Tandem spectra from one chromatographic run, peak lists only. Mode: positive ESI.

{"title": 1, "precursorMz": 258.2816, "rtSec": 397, "ions": {"258.278": 100,"256.299": 91,"256.267": 10,"240.276": 8,"155.148": 7,"98.019": 7,"212.055": 7,"107.046": 7,"237.225": 7,"107.979": 6,"158.070": 6,"178.986": 6,"210.192": 6,"215.968": 6,"191.772": 6,"198.929": 6,"207.056": 5}}

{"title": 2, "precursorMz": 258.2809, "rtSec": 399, "ions": {"258.279": 100,"256.300": 78,"127.035": 12,"256.266": 12,"178.986": 7,"123.114": 7,"145.129": 7,"111.120": 7,"189.179": 7,"141.091": 6,"189.130": 6,"131.008": 6,"256.064": 6,"190.160": 5,"129.976": 5,"197.165": 5,"217.075": 5,"95.082": 5,"111.929": 5,"207.191": 5,"175.113": 5}}

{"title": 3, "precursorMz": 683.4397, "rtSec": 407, "ions": {"683.431": 100,"405.329": 4,"589.862": 4,"160.986": 4,"301.162": 4,"345.233": 3,"494.256": 3,"597.347": 3,"641.780": 3,"638.814": 3,"657.654": 3,"128.171": 3,"532.827": 3,"320.880": 3,"542.277": 3,"371.154": 3,"316.867": 3}}

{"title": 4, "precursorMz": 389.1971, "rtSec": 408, "ions": {"389.194": 100,"100.080": 8,"330.212": 8,"223.063": 8,"318.176": 8,"288.927": 7,"304.890": 7,"159.110": 7,"328.082": 6,"352.176": 6,"355.107": 6,"227.040": 6,"226.947": 6}}

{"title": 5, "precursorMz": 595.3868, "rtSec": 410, "ions": {"595.381": 100,"277.112": 5,"554.620": 5,"266.189": 5,"449.204": 5,"232.088": 5,"480.055": 4,"592.423": 4,"534.832": 4,"535.251": 4,"243.123": 4,"362.924": 4,"389.209": 4,"177.127": 3,"509.272": 3,"137.128": 3,"184.065": 3,"574.400": 3,"593.848": 3,"514.943": 3,"579.310": 3,"288.923": 3,"510.263": 2}}

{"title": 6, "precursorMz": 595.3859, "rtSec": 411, "ions": {"595.379": 100,"509.272": 3,"269.102": 2,"499.785": 2,"592.417": 2,"159.005": 2,"214.121": 2,"213.126": 2,"149.078": 2,"410.854": 2,"359.161": 2,"587.390": 2,"146.998": 2,"156.074": 2,"255.055": 2,"514.229": 2,"257.138": 2,"431.157": 2,"155.064": 2,"450.183": 2,"199.092": 2,"589.118": 2,"319.224": 1,"385.257": 1,"143.062": 1,"505.112": 1,"462.872": 1,"502.093": 1,"510.269": 1,"580.119": 1,"593.690": 1,"592.154": 1,"527.159": 1}}

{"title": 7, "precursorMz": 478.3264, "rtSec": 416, "ions": {"478.321": 100,"434.258": 6,"254.160": 4,"441.789": 4,"454.284": 4,"412.020": 4,"419.176": 4,"227.085": 4,"476.794": 4,"476.290": 3,"136.058": 3,"344.908": 3,"413.120": 3,"458.148": 3,"272.943": 3,"449.336": 3,"475.310": 3,"475.261": 3,"127.112": 3,"158.967": 3,"219.796": 3,"333.206": 3,"242.809": 3,"253.893": 3,"378.222": 3,"421.255": 3,"195.130": 3,"135.055": 3,"285.140": 3,"361.167": 3,"457.881": 3,"459.342": 3,"474.844": 3,"475.799": 3,"300.161": 3,"476.320": 3}}

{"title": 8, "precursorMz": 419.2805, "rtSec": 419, "ions": {"419.279": 100,"319.224": 3,"293.129": 2,"296.737": 2,"294.133": 2,"363.030": 2,"275.206": 1,"380.183": 1,"261.041": 1,"153.093": 1,"229.039": 1,"266.929": 1,"376.135": 1,"207.096": 1,"336.970": 1,"416.749": 1,"313.207": 1,"131.083": 1,"171.061": 1,"263.203": 1,"309.211": 1,"335.193": 1,"332.898": 1,"288.921": 1,"347.193": 1,"387.260": 1,"416.160": 1,"213.013": 1,"217.137": 1,"300.210": 1,"350.886": 1,"417.283": 1}}

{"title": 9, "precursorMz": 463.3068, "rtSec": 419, "ions": {"463.305": 100,"337.160": 17,"221.085": 7,"140.090": 7,"405.158": 7,"431.778": 7,"419.185": 6,"382.126": 5,"158.088": 5,"299.738": 5,"171.061": 5,"188.061": 5,"297.063": 5,"338.163": 5,"381.205": 5,"135.053": 5,"172.067": 5,"208.074": 5,"384.152": 5,"377.195": 5}}

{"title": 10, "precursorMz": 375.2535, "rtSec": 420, "ions": {"375.251": 100,"279.154": 14,"223.130": 8,"261.144": 4,"273.167": 3,"315.193": 3,"337.299": 3,"263.124": 3,"277.143": 3,"222.163": 3,"288.806": 3,"341.220": 3,"293.228": 3,"119.043": 3,"178.106": 3,"307.220": 3,"165.087": 2,"220.943": 2,"331.128": 2,"373.146": 2,"221.107": 2,"289.144": 2,"158.960": 2,"275.164": 2,"296.901": 2,"303.301": 2,"335.919": 2,"360.234": 2,"110.028": 2,"195.139": 2,"342.215": 2,"316.184": 2,"373.192": 2,"229.117": 2,"240.128": 2,"280.157": 2}}

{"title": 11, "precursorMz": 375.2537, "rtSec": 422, "ions": {"375.250": 100,"279.158": 16,"223.132": 7,"291.166": 5,"359.214": 5,"226.951": 4,"298.925": 4,"205.795": 3,"209.112": 3,"292.174": 3,"307.223": 3,"165.131": 3,"161.130": 3,"194.794": 3,"235.123": 3,"307.205": 3,"194.126": 3,"241.141": 3,"371.210": 3,"330.842": 3,"341.210": 3,"229.075": 3,"238.963": 3,"239.087": 3,"264.166": 3,"234.167": 3,"315.201": 3,"339.217": 3,"358.083": 3,"133.059": 3,"206.793": 3,"227.754": 3,"249.148": 3,"277.131": 3,"280.168": 2,"278.146": 2}}

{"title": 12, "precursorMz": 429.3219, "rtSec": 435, "ions": {"429.320": 100,"226.952": 12,"342.837": 7,"213.074": 6,"307.181": 6,"185.136": 6,"427.207": 6,"339.334": 6,"195.105": 5,"273.874": 5,"399.878": 5,"352.213": 5,"351.258": 5,"426.759": 5,"85.002": 5,"101.005": 5,"109.101": 5,"177.114": 5,"320.280": 5,"288.031": 5,"371.183": 5,"367.221": 5,"387.181": 5,"427.298": 5,"125.946": 4,"148.086": 4,"239.034": 4,"288.924": 4,"235.206": 4,"254.042": 4,"319.191": 4,"411.173": 4,"363.164": 4,"359.220": 4,"362.930": 3}}

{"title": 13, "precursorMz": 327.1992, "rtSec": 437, "ions": {"327.197": 100,"286.304": 11,"325.162": 10,"306.891": 7,"267.271": 7,"265.137": 7,"252.991": 7,"183.089": 6,"325.194": 6,"234.984": 6,"268.277": 6,"133.087": 6,"213.917": 6,"285.275": 6,"109.871": 6,"213.080": 6,"297.938": 6,"325.221": 6,"268.313": 5,"101.010": 5,"109.103": 5,"198.153": 5,"325.270": 5}}

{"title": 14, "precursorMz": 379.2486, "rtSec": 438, "ions": {"279.157": 100,"379.246": 63,"261.149": 18,"249.146": 12,"280.158": 10,"107.967": 9,"235.130": 8,"279.210": 8,"222.157": 7,"195.126": 6,"371.161": 5,"150.071": 5,"175.969": 5,"295.226": 5,"194.125": 5,"123.048": 4,"317.165": 4,"240.205": 4,"348.678": 4,"267.151": 4,"278.146": 4,"363.314": 4,"242.924": 4,"298.915": 4,"303.134": 4,"126.026": 4,"237.149": 4,"265.142": 4,"355.096": 4,"377.249": 4,"193.078": 4,"297.240": 4,"361.238": 4,"250.138": 4,"251.156": 4,"265.167": 4}}

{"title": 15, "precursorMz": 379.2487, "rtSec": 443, "ions": {"377.229": 100,"379.244": 42,"279.157": 39,"223.132": 36,"267.195": 19,"377.169": 17,"280.159": 13,"194.129": 12,"224.134": 9,"336.934": 8,"209.115": 8,"278.150": 7,"284.200": 7,"250.165": 7,"279.196": 7,"264.946": 6,"316.053": 6,"179.103": 6,"249.145": 6,"317.909": 5,"243.943": 5,"323.119": 5,"193.120": 5,"346.696": 5,"359.233": 5,"91.054": 5,"305.273": 5,"145.948": 4,"190.883": 4,"261.145": 4,"317.392": 4,"362.222": 4,"233.105": 4,"245.952": 4,"254.157": 4,"262.877": 4}}

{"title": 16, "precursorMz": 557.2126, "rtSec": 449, "ions": {"557.207": 100,"288.919": 25,"226.948": 22,"135.002": 12,"263.122": 11,"555.194": 11,"447.257": 10,"285.951": 10,"292.994": 10,"437.262": 10,"268.894": 9,"223.128": 9,"341.199": 9,"239.170": 9,"536.515": 9,"554.864": 9,"147.085": 9,"353.088": 9,"427.187": 9,"361.269": 8,"508.190": 8,"193.121": 6,"477.281": 6}}

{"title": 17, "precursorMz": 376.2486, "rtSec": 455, "ions": {"376.247": 100,"223.136": 17,"342.127": 13,"312.820": 11,"183.032": 11,"279.152": 10,"267.242": 9,"362.340": 9,"374.248": 9,"125.134": 9,"293.052": 8,"230.097": 8,"179.106": 8,"312.102": 8,"356.894": 8,"265.089": 7,"269.959": 7,"287.964": 7,"316.223": 7,"277.143": 7,"333.139": 7,"333.908": 6}}

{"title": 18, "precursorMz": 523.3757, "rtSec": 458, "ions": {"273.180": 100,"523.371": 70,"274.184": 9,"517.417": 5,"448.234": 4,"499.420": 4,"499.344": 4,"296.959": 4,"518.401": 4,"479.143": 4,"481.373": 4,"292.197": 4,"371.286": 4,"256.899": 4,"275.176": 4,"438.269": 4,"407.817": 4,"363.682": 3,"441.245": 3,"193.197": 3,"309.901": 3,"457.241": 3}}

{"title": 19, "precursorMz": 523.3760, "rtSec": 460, "ions": {"273.180": 100,"523.371": 58,"274.184": 16,"291.191": 3}}

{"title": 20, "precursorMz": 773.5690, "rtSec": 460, "ions": {"273.180": 100,"773.562": 55,"274.182": 16,"523.368": 7,"275.184": 5}}

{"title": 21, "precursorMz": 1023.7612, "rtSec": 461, "ions": {"273.180": 100,"1023.755": 54,"523.372": 28,"774.555": 22,"773.563": 22,"274.182": 18,"524.377": 11,"775.567": 7,"525.376": 6,"409.146": 4,"264.234": 4,"191.087": 4,"1019.722": 4,"196.888": 4,"343.173": 4,"773.266": 4,"703.671": 3,"775.631": 3,"779.333": 3,"611.329": 3,"780.355": 3,"278.216": 3,"585.034": 3,"749.182": 3,"879.370": 3,"889.130": 3,"272.699": 3,"1021.293": 3,"275.755": 3,"793.554": 3,"795.501": 3,"939.516": 3}}

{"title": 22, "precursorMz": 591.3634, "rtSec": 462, "ions": {"591.359": 100,"273.180": 69,"371.300": 56,"523.375": 49,"380.307": 42,"529.353": 39,"371.800": 39,"303.186": 29,"341.171": 25,"362.295": 23,"380.809": 20,"344.169": 20,"372.302": 20,"511.343": 20,"552.371": 18,"547.366": 17,"267.166": 16,"285.176": 16,"569.378": 14,"512.354": 13,"274.184": 13,"229.216": 13,"362.793": 13,"342.174": 12,"275.205": 12,"530.356": 11,"495.369": 11,"366.239": 11,"381.301": 11,"496.385": 10,"546.359": 10,"257.195": 10,"373.294": 10,"365.191": 10,"282.144": 10,"476.392": 10}}

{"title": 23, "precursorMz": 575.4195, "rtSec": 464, "ions": {"575.415": 100,"273.179": 17,"495.373": 16,"303.186": 12,"513.384": 10,"267.165": 10,"286.176": 7,"496.377": 6,"321.193": 6,"348.209": 6,"206.075": 5,"495.102": 5,"377.317": 4,"514.423": 4,"514.383": 4,"525.045": 4,"375.062": 4,"234.920": 4,"531.390": 4,"268.163": 4,"304.193": 4,"322.236": 4,"333.163": 4,"347.196": 4,"348.848": 4,"142.936": 4,"346.204": 4,"459.087": 4,"351.171": 4,"242.927": 4,"345.180": 3,"285.172": 3,"495.477": 3,"534.328": 3,"553.354": 3,"573.355": 3}}

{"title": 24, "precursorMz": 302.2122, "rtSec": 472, "ions": {"302.209": 100,"300.282": 10,"300.348": 8,"56.055": 7,"254.131": 7,"228.945": 6,"216.115": 6,"286.170": 6,"274.942": 6,"148.083": 6,"204.999": 6,"122.061": 6,"174.991": 6,"238.177": 6,"187.164": 6,"168.181": 5,"214.019": 5,"259.153": 5,"300.317": 5,"215.102": 5}}

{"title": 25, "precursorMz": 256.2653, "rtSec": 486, "ions": {"256.263": 100,"175.146": 2,"177.167": 2,"119.086": 2,"174.146": 2,"130.120": 2,"232.914": 2,"240.270": 2,"222.959": 2,"237.181": 2,"195.912": 1,"197.081": 1,"147.965": 1,"188.985": 1,"189.973": 1,"165.164": 1}}

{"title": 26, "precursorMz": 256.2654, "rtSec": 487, "ions": {"256.264": 100,"201.139": 2,"213.120": 2,"105.855": 2,"159.155": 2,"119.084": 2,"238.090": 2,"86.864": 2,"178.995": 2,"193.958": 2,"195.144": 2,"144.064": 2,"186.185": 2,"67.954": 2,"191.998": 2,"232.018": 2,"116.105": 2,"182.984": 2,"237.182": 2,"219.216": 1}}

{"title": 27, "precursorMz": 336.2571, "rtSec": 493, "ions": {"336.254": 100,"224.127": 12,"225.133": 8,"152.109": 8,"150.101": 6,"302.027": 5,"228.076": 5,"310.908": 5,"223.138": 5,"270.155": 4,"195.088": 4,"123.944": 4,"179.175": 4,"320.260": 4,"240.233": 4,"273.160": 4,"334.243": 4,"253.168": 4,"278.186": 4,"334.189": 4,"144.983": 4,"246.996": 4}}

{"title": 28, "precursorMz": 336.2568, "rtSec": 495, "ions": {"336.255": 100,"224.128": 20,"195.087": 3,"334.243": 3,"106.989": 3,"334.163": 2,"250.153": 2,"226.130": 2,"310.901": 2,"150.088": 2,"319.146": 2,"283.091": 2,"267.118": 2,"295.128": 2,"329.186": 2,"194.082": 2,"225.134": 2,"277.193": 2}}

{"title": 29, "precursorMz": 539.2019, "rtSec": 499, "ions": {"539.196": 100,"489.489": 11,"247.969": 11,"133.121": 10,"460.273": 10,"109.063": 9,"135.004": 9,"246.133": 8,"299.320": 8,"327.934": 7,"333.231": 7,"536.594": 7,"149.129": 7,"217.163": 7,"395.294": 7,"492.099": 7,"532.633": 7,"537.313": 7,"242.915": 7,"199.152": 7,"448.810": 5}}

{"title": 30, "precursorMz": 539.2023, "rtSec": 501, "ions": {"539.197": 100,"459.270": 4,"471.118": 4,"336.929": 3,"523.427": 3,"177.114": 2,"219.100": 2,"507.508": 2,"311.209": 2,"333.831": 2,"341.229": 2,"509.995": 2,"285.278": 2,"394.092": 2,"537.540": 2,"219.183": 2,"283.100": 2,"356.225": 2,"447.985": 2,"158.963": 2,"319.220": 2,"159.087": 2,"316.916": 2,"461.353": 2,"149.091": 2,"209.113": 2,"498.486": 2,"510.889": 2,"536.559": 2,"132.956": 2,"184.124": 2,"208.123": 2,"218.164": 2,"254.953": 2,"480.464": 2,"333.014": 2}}

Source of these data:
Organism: Cyanobacteria
Instrument: maXis
Preparation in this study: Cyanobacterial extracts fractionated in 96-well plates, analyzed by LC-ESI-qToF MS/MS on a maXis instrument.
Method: LC-ESI-qToF MS/MS, maXis
Study: Cyanobacteria
Accession: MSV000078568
